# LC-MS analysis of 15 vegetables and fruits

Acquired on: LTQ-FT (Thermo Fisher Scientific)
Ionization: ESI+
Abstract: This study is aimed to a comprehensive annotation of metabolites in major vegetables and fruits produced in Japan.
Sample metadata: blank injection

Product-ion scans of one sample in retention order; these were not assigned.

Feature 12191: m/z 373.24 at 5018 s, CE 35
120.85, Intensität 0.13
265.15, Intensität 0.12
279.18, Intensität 0.45
283.26, Intensität 0.09
284.42, Intensität 0.06
313.29, Intensität 0.05
315.05, Intensität 0.05
327.23, Intensität 0.07
336.73, Intensität 0.06
337.57, Intensität 0.05
341.24, Intensität 0.05
355.18, Intensität 1.00
356.01, Intensität 0.09
357.10, Intensität 0.14

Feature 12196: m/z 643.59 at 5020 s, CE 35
223.18, Intensität 0.17
335.39, Intensität 0.60
383.11, Intensität 0.14
397.24, Intensität 0.41
411.64, Intensität 0.15
503.15, Intensität 0.20
553.55, Intensität 0.16
597.45, Intensität 0.16
607.17, Intensität 0.25
613.61, Intensität 0.14
625.40, Intensität 1.00
626.27, Intensität 0.20
634.04, Intensität 0.30
643.64, Intensität 0.13

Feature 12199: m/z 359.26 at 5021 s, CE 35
151.01, Intensität 0.03
188.78, Intensität 0.03
211.11, Intensität 0.03
247.24, Intensität 0.06
251.24, Intensität 0.16
265.28, Intensität 0.08
271.25, Intensität 0.02
299.21, Intensität 0.03
317.67, Intensität 0.03
323.17, Intensität 0.04
331.34, Intensität 0.03
341.21, Intensität 1.00
345.13, Intensität 0.02

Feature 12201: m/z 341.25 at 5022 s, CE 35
108.89, Intensität 0.03
120.95, Intensität 0.02
248.33, Intensität 0.03
306.23, Intensität 0.02
324.21, Intensität 1.00

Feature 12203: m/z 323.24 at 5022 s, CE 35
104.87, Intensität 0.08
133.01, Intensität 0.07
135.00, Intensität 0.08
149.04, Intensität 0.08
161.01, Intensität 0.07
182.97, Intensität 0.08
197.12, Intensität 0.09
245.18, Intensität 0.11
247.26, Intensität 0.19
263.20, Intensität 0.09
265.10, Intensität 0.08
267.18, Intensität 0.09
268.19, Intensität 1.00
305.14, Intensität 0.60

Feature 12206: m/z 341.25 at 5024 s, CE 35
120.91, Intensität 0.02
135.02, Intensität 0.03
146.89, Intensität 0.03
160.92, Intensität 0.02
161.98, Intensität 0.02
248.20, Intensität 0.05
300.31, Intensität 0.02
306.36, Intensität 0.03
323.76, Intensität 0.23
324.38, Intensität 1.00

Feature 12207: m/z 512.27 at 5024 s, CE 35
229.99, Intensität 0.15
236.12, Intensität 0.15
283.14, Intensität 0.15
337.39, Intensität 0.17
398.71, Intensität 0.12
452.37, Intensität 0.10
466.44, Intensität 0.24
470.96, Intensität 0.22
476.19, Intensität 0.22
480.37, Intensität 0.17
481.46, Intensität 0.22
488.77, Intensität 0.25
494.89, Intensität 1.00
503.34, Intensität 0.11

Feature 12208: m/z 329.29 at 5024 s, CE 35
130.92, Intensität 0.04
136.78, Intensität 0.04
158.96, Intensität 0.04
187.13, Intensität 0.04
215.13, Intensität 0.05
249.25, Intensität 0.04
250.87, Intensität 0.06
252.88, Intensität 0.14
269.16, Intensität 0.04
283.16, Intensität 0.07
295.08, Intensität 0.04
297.15, Intensität 0.04
301.13, Intensität 0.04
311.26, Intensität 1.00

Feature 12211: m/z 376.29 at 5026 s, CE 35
232.03, Intensität 0.08
276.12, Intensität 0.05
305.37, Intensität 0.25
308.44, Intensität 0.28
313.03, Intensität 0.05
321.39, Intensität 0.06
327.22, Intensität 0.14
330.32, Intensität 0.09
331.13, Intensität 0.08
335.26, Intensität 0.12
341.24, Intensität 1.00
350.92, Intensität 0.15
358.32, Intensität 0.38
359.04, Intensität 0.62

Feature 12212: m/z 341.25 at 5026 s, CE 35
109.01, Intensität 0.02
121.02, Intensität 0.03
134.96, Intensität 0.02
248.28, Intensität 0.03
300.48, Intensität 0.02
323.39, Intensität 0.08
324.30, Intensität 1.00

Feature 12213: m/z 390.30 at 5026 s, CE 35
341.24, Intensität 1.00
359.07, Intensität 0.06
372.16, Intensität 0.04
373.00, Intensität 0.02

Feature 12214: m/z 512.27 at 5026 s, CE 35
286.86, Intensität 0.13
344.04, Intensität 0.15
384.03, Intensität 0.10
386.11, Intensität 0.10
388.30, Intensität 0.12
409.29, Intensität 0.21
431.35, Intensität 0.43
440.32, Intensität 0.11
450.59, Intensität 0.16
465.80, Intensität 0.13
474.56, Intensität 0.10
493.28, Intensität 0.39
494.12, Intensität 0.27
495.11, Intensität 1.00

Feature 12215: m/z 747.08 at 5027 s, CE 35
294.88, Intensität 0.20
364.26, Intensität 0.16
382.62, Intensität 0.23
439.61, Intensität 0.18
533.66, Intensität 0.19
537.51, Intensität 0.21
545.70, Intensität 0.22
578.80, Intensität 0.17
665.12, Intensität 0.17
701.08, Intensität 0.31
710.33, Intensität 0.19
720.73, Intensität 0.16
727.72, Intensität 0.19
728.80, Intensität 1.00

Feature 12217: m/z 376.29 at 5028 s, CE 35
256.19, Intensität 0.11
305.37, Intensität 0.21
308.31, Intensität 0.17
316.20, Intensität 0.14
320.39, Intensität 0.08
327.18, Intensität 0.32
335.11, Intensität 0.19
340.50, Intensität 0.16
341.24, Intensität 1.00
345.14, Intensität 0.12
347.78, Intensität 0.09
358.47, Intensität 0.89
359.26, Intensität 0.38
367.19, Intensität 0.14

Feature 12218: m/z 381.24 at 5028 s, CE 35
308.29, Intensität 0.20
340.13, Intensität 0.03
353.49, Intensität 0.02
363.19, Intensität 1.00
364.19, Intensität 0.05

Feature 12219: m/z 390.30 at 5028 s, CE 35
341.26, Intensität 1.00
359.13, Intensität 0.05

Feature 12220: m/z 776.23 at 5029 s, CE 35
281.12, Intensität 1.00
341.00, Intensität 0.24
371.03, Intensität 0.51
414.77, Intensität 0.16
429.04, Intensität 0.28
502.75, Intensität 0.48
503.37, Intensität 0.19
557.20, Intensität 0.34
655.42, Intensität 0.34
709.52, Intensität 0.16
732.03, Intensität 0.15
740.81, Intensität 0.43
757.93, Intensität 0.67
759.19, Intensität 0.19

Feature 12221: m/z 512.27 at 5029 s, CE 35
278.98, Intensität 0.26
283.51, Intensität 0.26
295.43, Intensität 0.25
341.14, Intensität 0.51
367.03, Intensität 0.30
383.10, Intensität 0.38
410.20, Intensität 0.43
424.26, Intensität 0.28
468.36, Intensität 0.25
476.19, Intensität 0.55
488.43, Intensität 0.23
493.84, Intensität 0.34
494.50, Intensität 0.28
495.17, Intensität 1.00

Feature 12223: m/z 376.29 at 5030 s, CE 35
158.99, Intensität 0.10
262.37, Intensität 0.07
291.04, Intensität 0.12
305.40, Intensität 0.16
308.29, Intensität 0.19
318.35, Intensität 0.08
327.16, Intensität 0.33
335.05, Intensität 0.19
341.24, Intensität 1.00
347.59, Intensität 0.14
348.47, Intensität 0.11
355.20, Intensität 0.10
358.12, Intensität 0.19
359.11, Intensität 0.61

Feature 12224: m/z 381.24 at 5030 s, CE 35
308.37, Intensität 0.16
335.21, Intensität 0.03
337.37, Intensität 0.02
345.35, Intensität 0.03
363.29, Intensität 1.00
364.20, Intensität 0.02

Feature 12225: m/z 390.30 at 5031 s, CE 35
341.28, Intensität 1.00
359.13, Intensität 0.05
372.11, Intensität 0.02
372.97, Intensität 0.02

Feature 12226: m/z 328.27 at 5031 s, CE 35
97.07, Intensität 0.02
128.96, Intensität 0.04
214.11, Intensität 0.05
228.11, Intensität 0.06
249.22, Intensität 0.03
250.23, Intensität 0.05
268.16, Intensität 0.03
279.22, Intensität 0.03
282.25, Intensität 0.08
292.21, Intensität 0.05
297.25, Intensität 0.03
310.17, Intensität 1.00
311.19, Intensität 0.05
328.05, Intensität 0.03

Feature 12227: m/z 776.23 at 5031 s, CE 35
281.02, Intensität 0.36
341.07, Intensität 0.56
355.32, Intensität 0.16
371.04, Intensität 0.21
428.87, Intensität 0.40
444.97, Intensität 0.26
502.87, Intensität 0.72
518.97, Intensität 0.25
554.50, Intensität 0.16
735.07, Intensität 0.15
740.34, Intensität 0.55
755.67, Intensität 0.21
757.64, Intensität 1.00
758.42, Intensität 0.22

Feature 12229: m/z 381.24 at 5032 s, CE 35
308.41, Intensität 0.16
335.20, Intensität 0.02
339.82, Intensität 0.03
363.22, Intensität 1.00
364.32, Intensität 0.03
372.01, Intensität 0.03

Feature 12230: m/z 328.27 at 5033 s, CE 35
128.92, Intensität 0.03
137.11, Intensität 0.02
143.97, Intensität 0.02
170.05, Intensität 0.02
197.92, Intensität 0.02
214.08, Intensität 0.05
228.10, Intensität 0.06
249.92, Intensität 0.08
279.22, Intensität 0.02
282.28, Intensität 0.10
292.20, Intensität 0.04
310.17, Intensität 1.00
311.11, Intensität 0.03

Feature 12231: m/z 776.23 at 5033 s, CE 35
281.01, Intensität 1.00
355.03, Intensität 0.36
368.91, Intensität 0.26
370.94, Intensität 0.23
429.02, Intensität 0.65
445.02, Intensität 0.27
502.91, Intensität 0.33
545.49, Intensität 0.24
719.72, Intensität 0.25
721.88, Intensität 0.33
726.27, Intensität 0.27
730.70, Intensität 0.24
740.52, Intensität 0.56
757.22, Intensität 0.81

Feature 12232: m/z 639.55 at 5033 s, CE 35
215.03, Intensität 0.10
250.86, Intensität 0.10
371.38, Intensität 0.18
389.35, Intensität 0.22
406.80, Intensität 0.20
423.33, Intensität 0.14
425.57, Intensität 0.11
453.32, Intensität 0.13
481.40, Intensität 0.13
487.23, Intensität 0.11
579.34, Intensität 0.12
604.59, Intensität 0.24
621.31, Intensität 1.00
622.40, Intensität 0.40

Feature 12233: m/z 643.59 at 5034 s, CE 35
190.85, Intensität 0.30
333.51, Intensität 0.27
353.34, Intensität 0.33
365.25, Intensität 0.27
397.27, Intensität 0.44
502.96, Intensität 0.31
577.66, Intensität 0.31
595.40, Intensität 0.46
599.51, Intensität 0.50
608.56, Intensität 0.46
609.34, Intensität 0.40
626.16, Intensität 1.00
627.10, Intensität 0.87
635.14, Intensität 0.28

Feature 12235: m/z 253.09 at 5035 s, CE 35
128.77, Intensität 0.15
150.92, Intensität 1.00
151.95, Intensität 0.14
166.87, Intensität 0.04
193.12, Intensität 0.04
194.91, Intensität 0.06
196.98, Intensität 0.11
210.23, Intensität 0.04
217.23, Intensität 0.09
225.03, Intensität 0.20
235.18, Intensität 0.23
238.07, Intensität 0.19
238.96, Intensität 0.05
253.00, Intensität 0.57

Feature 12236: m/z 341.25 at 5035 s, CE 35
307.27, Intensität 0.07
325.20, Intensität 1.00
